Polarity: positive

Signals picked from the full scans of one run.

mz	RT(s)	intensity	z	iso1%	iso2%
754.242	332	9.5e2	1	40	15
759.199	332	6.9e2	1	36	14
689.197	332	4.1e2	1	39	-
831.153	332	3.0e2	1	49	14
1455.419	332	2.7e2	1	70	-
764.170	332	1.6e2	2	78	-
736.205	332	1.4e2	1	49	-
1495.406	332	1.3e2	-	-	-
790.127	332	1.2e2	-	-	-
1251.348	332	1.1e2	-	-	-
1133.281	332	9.7e1	-	-	-
1490.462	332	9.1e1	1	62	-
1526.338	332	7.3e1	-	-	-
768.255	333	9.0e1	-	-	-
791.154	333	8.2e1	1	41	-
689.197	343	3.8e2	1	37	11
579.119	344	4.2e3	1	35	9
673.062	344	1.0e2	-	-	-
578.122	345	1.3e2	-	-	-
601.108	345	8.0e1	-	-	-
611.112	345	7.4e1	-	-	-
549.112	347	1.3e3	1	29	-
745.182	350	3.0e2	-	-	-
805.203	350	1.2e2	-	-	-
746.194	350	1.1e2	-	-	-
775.194	354	1.6e3	1	41	12
727.172	354	1.0e2	-	-	-
775.196	355	1.3e3	1	50	14
515.243	355	8.0e1	-	-	-
745.186	359	3.5e2	1	42	-
461.192	359	1.3e2	-	-	-
805.212	360	1.3e2	-	-	-
775.193	364	1.5e3	1	38	12
727.175	364	1.4e2	1	38	-
130.965	373	7.4e1	-	-	-
158.959	385	1.6e2	-	-	-
128.950	395	7.6e1	-	-	-
113.962	407	7.2e1	1	15	-
331.076	425	4.2e2	1	20	3
527.144	427	1.1e2	-	-	-
